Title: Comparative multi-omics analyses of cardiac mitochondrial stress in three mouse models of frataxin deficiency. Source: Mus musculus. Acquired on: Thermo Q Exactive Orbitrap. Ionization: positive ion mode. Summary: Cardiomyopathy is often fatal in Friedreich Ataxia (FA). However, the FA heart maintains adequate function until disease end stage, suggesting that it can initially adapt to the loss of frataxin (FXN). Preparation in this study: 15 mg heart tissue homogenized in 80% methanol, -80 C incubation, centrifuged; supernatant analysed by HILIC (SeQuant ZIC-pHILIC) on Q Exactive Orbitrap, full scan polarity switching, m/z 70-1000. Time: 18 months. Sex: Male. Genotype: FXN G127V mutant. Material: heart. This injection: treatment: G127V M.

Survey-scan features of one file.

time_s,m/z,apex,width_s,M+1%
273,183.074,2.8e4,20,-
273,200.008,2.3e4,109,-
276,121.051,5.2e4,17,-
277,114.062,3.5e4,77,-
278,252.196,2.8e4,36,-
280,142.086,8.8e4,24,-
280,153.090,3.5e4,113,-
280,200.140,3.4e4,20,-
280,210.112,2.7e4,50,-
282,212.059,3.6e4,19,-
286,328.212,3.7e4,24,-
289,206.118,7.9e4,21,-
289,199.080,5.7e4,15,-
290,117.114,3.2e4,124,-
290,118.123,3.0e4,26,-
291,266.139,1.7e5,22,-
291,184.003,4.3e4,135,-
291,162.076,4.1e4,28,-
291,346.222,3.0e4,33,-
291,114.063,2.9e4,22,-
291,157.109,2.5e4,51,-
293,238.987,2.5e4,64,-
294,248.170,1.9e5,150,-
294,280.175,1.7e5,14,13
294,186.128,1.2e5,35,21
294,199.144,6.4e4,14,-
294,206.028,5.8e4,54,-
295,245.158,1.3e5,22,-
295,314.181,7.7e4,22,-
295,253.158,4.9e4,17,-
295,155.070,4.7e4,21,-
295,293.171,3.3e4,17,-
295,267.142,2.6e4,20,-
295,147.113,2.6e4,41,-
295,279.082,2.3e4,16,-
297,252.064,2.1e5,22,-
297,173.081,1.9e5,31,-
297,225.030,1.1e5,143,-
297,238.180,1.1e5,41,-
297,246.056,5.2e4,21,-
297,298.155,4.9e4,18,-
297,208.092,4.4e4,17,-
297,179.994,2.4e4,42,-
297,331.117,2.3e4,14,-
297,297.154,2.2e4,13,-
298,126.022,2.9e5,20,-
298,174.185,1.1e5,24,-
298,208.111,5.1e4,14,-
298,337.041,4.4e4,22,-
298,319.136,3.7e4,17,-
298,342.212,3.1e4,14,-
298,290.196,2.5e4,30,-
299,225.127,2.0e5,16,9
299,194.154,5.6e4,22,-
301,415.193,6.0e4,13,-
301,266.153,5.5e4,21,-
301,207.081,4.9e4,31,-
301,209.100,4.9e4,16,-
301,209.052,4.9e4,134,-
301,437.175,4.8e4,14,-
301,328.100,2.4e4,16,-
302,315.060,6.0e4,17,-
302,187.108,4.5e4,23,-
302,245.113,3.8e4,17,-
302,216.138,3.5e4,27,-
302,347.095,2.9e4,12,-
302,200.997,2.8e4,42,-
302,364.077,2.4e4,16,-
303,293.090,7.5e4,17,-
303,154.005,6.0e4,35,-
303,187.126,2.3e4,97,-
303,373.322,2.2e4,167,-
303,611.184,2.2e4,17,-
305,204.995,3.3e4,120,-
305,220.137,3.2e4,22,-
305,268.038,3.1e4,26,-
305,240.066,2.6e4,42,-
305,288.041,2.3e4,20,-
306,203.126,2.8e4,58,-
306,173.129,2.5e4,13,-
307,172.094,9.7e4,10,-
307,128.954,8.8e4,105,-
307,122.547,6.2e4,5,-
307,85.028,5.8e4,6,-
307,262.982,3.9e4,27,-
307,133.105,3.6e4,27,-
307,114.063,2.5e4,8,-
307,106.086,2.5e4,50,-
307,173.092,2.3e4,112,-
308,304.212,9.0e4,31,-
308,83.063,5.0e4,13,-
308,123.092,4.5e4,15,-
308,164.067,4.1e4,39,-
308,247.004,3.9e4,31,-
308,144.138,3.9e4,200,-
308,312.111,3.5e4,9,-
308,294.100,3.3e4,6,-
308,281.971,2.8e4,9,-
310,475.197,2.2e5,11,20
310,232.174,4.1e4,10,-
310,550.629,3.4e4,5,-
310,389.058,2.9e4,12,-
310,484.963,2.8e4,9,-
310,223.052,2.6e4,26,-
310,167.118,2.3e4,35,-
311,759.222,4.2e4,126,-
311,351.001,3.7e4,7,-
311,329.006,3.7e4,82,-
312,188.107,3.7e4,19,-
313,83.062,1.3e5,5,-
313,144.102,7.9e4,28,-
313,196.993,5.6e4,14,-
313,268.221,5.1e4,6,-
313,288.180,4.9e4,25,-
313,135.055,3.8e4,11,-
313,140.068,3.6e4,9,-
313,192.087,3.4e4,15,-
315,85.028,8.2e4,12,-
315,80.948,7.6e4,10,-
315,394.095,5.7e4,16,-
315,435.072,3.3e4,29,-
316,233.152,2.0e5,17,-
316,119.035,1.4e5,10,-
316,427.005,1.1e5,26,-
316,714.443,4.1e4,17,-
317,107.967,1.8e5,33,-
317,137.071,8.2e4,6,-
317,353.069,5.6e4,18,-
317,136.054,5.0e4,6,-
317,208.118,4.9e4,16,-
317,408.053,4.7e4,10,-
317,401.984,4.6e4,10,-
318,391.121,6.4e4,13,-
318,432.054,5.1e4,19,-
318,170.970,2.9e4,14,-
318,164.056,2.8e4,19,-
318,216.067,2.6e4,16,-
319,178.072,1.0e5,17,-
319,235.081,8.5e4,16,-
319,218.186,5.4e4,11,-
319,140.068,5.3e4,19,-
319,164.136,4.9e4,22,-
319,133.049,2.7e4,17,-
319,164.107,2.7e4,27,-
321,557.168,2.8e5,16,41
321,186.074,2.7e5,18,-
321,617.191,1.4e5,16,53
321,250.051,6.7e4,16,-
321,200.144,6.3e4,10,-
321,102.034,5.4e4,13,-
321,637.145,5.3e4,14,-
321,71.012,4.0e4,16,-
321,163.087,2.2e4,13,-
322,410.073,2.2e5,28,23
322,573.147,1.9e5,14,23
322,119.035,1.7e5,10,-
322,309.131,1.2e5,16,-
322,331.112,9.7e4,13,-
322,73.028,8.4e4,18,-
322,399.986,6.7e4,18,-
322,543.186,2.4e4,17,-
323,164.092,1.8e5,14,-
323,136.056,1.6e5,16,-
323,132.077,1.2e5,11,-
323,172.112,7.4e4,18,-
323,269.173,5.8e4,21,-
323,275.103,5.5e4,10,-
323,369.046,5.3e4,8,-
323,593.147,3.2e4,22,-
324,636.143,1.9e5,19,-
324,160.062,1.9e5,24,-
324,413.103,1.1e5,15,-
324,119.090,8.3e4,67,-
324,201.088,6.2e4,5,-
324,270.147,5.2e4,8,-
324,211.996,5.0e4,10,-
324,73.027,2.6e4,19,-
324,236.072,2.5e4,19,-
325,366.072,2.4e5,28,-
325,215.223,9.6e4,24,-
325,182.190,4.1e4,44,-
325,346.043,3.1e4,11,-
325,655.136,2.3e4,8,-
325,87.092,2.3e4,27,-
327,146.165,1.8e5,30,-
327,268.153,8.3e4,4,-
327,261.120,3.8e4,7,-
327,129.139,2.4e4,17,-
328,136.067,1.5e5,17,-
328,448.075,1.2e5,27,-
328,165.114,1.2e5,43,-
328,122.547,1.2e5,9,-
328,158.165,9.9e4,22,-
328,136.055,9.1e4,8,-
328,388.053,8.1e4,13,-
328,229.155,7.9e4,31,-
328,268.059,7.6e4,9,-
328,268.140,7.2e4,7,-
328,280.090,7.0e4,9,-
328,134.118,6.9e4,8,-
